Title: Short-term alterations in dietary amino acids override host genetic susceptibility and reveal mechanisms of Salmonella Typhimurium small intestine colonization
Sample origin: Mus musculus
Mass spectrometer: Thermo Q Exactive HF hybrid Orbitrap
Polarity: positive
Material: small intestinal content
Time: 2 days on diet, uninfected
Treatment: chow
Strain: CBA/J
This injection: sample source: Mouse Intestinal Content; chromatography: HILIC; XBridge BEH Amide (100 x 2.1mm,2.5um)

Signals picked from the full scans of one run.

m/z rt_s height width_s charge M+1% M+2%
107.9668 4 4.3e5 4 - - -
74.0964 5 3.3e6 1 - - -
92.0372 6 6.2e5 5 - - -
74.0964 6 3.4e6 2 - - -
107.9668 8 4.3e5 1 - - -
92.0372 9 6.0e5 1 - - -
107.9668 10 4.3e5 3 - - -
107.9668 11 4.2e5 2 - - -
102.1279 15 5.1e5 3 - - -
92.0372 16 6.2e5 1 - - -
74.0964 16 3.3e6 1 - - -
116.0706 16 3.8e5 4 - - -
74.0964 17 3.3e6 2 - - -
92.0372 18 6.4e5 4 - - -
107.9668 20 4.4e5 4 - - -
116.0705 21 3.7e5 9 - - -
92.0372 21 6.3e5 3 - - -
74.0964 21 3.3e6 1 - - -
107.9668 21 4.5e5 2 - - -
92.0372 22 6.6e5 3 - - -
102.1279 24 5.3e5 2 - - -
92.0373 25 6.3e5 2 - - -
107.9668 25 4.4e5 5 - - -
107.9668 28 4.2e5 1 - - -
92.0372 29 6.7e5 5 - - -
107.9668 31 4.5e5 2 - - -
107.9668 32 4.5e5 1 - - -
102.1278 33 5.3e5 2 - - -
107.9668 33 4.3e5 2 - - -
107.9668 36 4.5e5 2 - - -
74.0964 37 3.3e6 1 - - -
107.9668 38 4.5e5 3 - - -
92.0372 38 6.0e5 1 - - -
92.0372 39 6.3e5 2 - - -
102.1278 39 5.5e5 6 - - -
107.9668 40 4.2e5 3 - - -
92.0372 40 6.6e5 1 - - -
74.0964 45 3.4e6 2 - - -
107.9668 47 4.4e5 5 - - -
116.0705 47 3.7e5 5 - - -
74.0964 47 3.4e6 2 - - -
92.0372 48 6.7e5 8 - - -
74.0964 49 3.4e6 2 - - -
74.0964 50 3.4e6 3 - - -
92.0373 54 5.6e5 2 - - -
107.9668 54 4.5e5 4 - - -
74.0964 55 3.3e6 2 - - -
92.0372 56 6.3e5 1 - - -
116.0706 56 3.7e5 10 - - -
107.9668 57 4.3e5 2 - - -
92.0372 58 6.2e5 3 - - -
107.9668 58 4.2e5 1 - - -
107.9668 61 4.4e5 2 - - -
92.0372 61 6.3e5 3 - - -
102.1279 61 5.2e5 3 - - -
74.0964 62 3.3e6 1 - - -
74.0964 62 3.3e6 2 - - -
102.1278 63 5.3e5 4 - - -
107.9668 63 4.4e5 1 - - -
92.0372 64 6.6e5 3 - - -
92.0373 66 5.9e5 2 - - -
74.0964 67 3.3e6 2 - - -
107.9668 67 4.3e5 6 - - -
74.0964 68 3.2e6 2 - - -
74.0964 70 3.3e6 2 - - -
74.0964 72 3.4e6 22 - - -
102.1278 72 5.5e5 23 - - -
604.3840 72 5.0e5 4 1 36 7
480.2801 73 8.6e5 5 1 24 -
448.2902 73 5.3e5 4 1 24 -
406.2433 74 9.9e5 7 1 23 -
360.1803 74 7.1e5 4 1 26 -
463.1302 74 5.5e5 4 1 31 23
480.1569 74 5.1e5 4 1 30 -
389.1115 74 3.8e5 4 1 18 -
654.3318 74 3.8e5 6 1 41 -
403.2325 74 1.8e6 4 1 21 -
163.0754 74 1.1e6 4 - - -
453.2522 74 9.5e5 4 1 14 -
343.1538 74 7.5e5 4 1 24 -
390.2483 74 5.3e5 6 1 24 -
464.2852 74 5.0e5 7 1 26 -
332.1490 75 8.0e5 4 1 19 -
149.0598 75 1.4e6 4 1 11 -
315.1225 75 7.2e5 4 1 22 -
269.0807 75 2.9e6 4 1 16 -
436.2539 75 2.7e6 5 - - -
526.2857 75 1.6e6 5 1 25 -
554.1757 75 9.0e5 4 1 38 22
492.2801 75 8.6e5 6 - - -
600.3223 75 5.3e5 5 - - -
550.3220 75 4.3e5 6 - - -
371.1010 75 4.0e5 5 - - -
346.2222 75 7.2e5 7 - - -
418.2432 75 6.6e5 6 - - -
350.2171 76 6.2e5 7 - - -
248.1492 76 4.4e5 4 - - -
510.2908 76 1.4e6 6 - - -
288.1804 76 7.0e5 6 - - -
437.2574 76 5.9e5 6 - - -
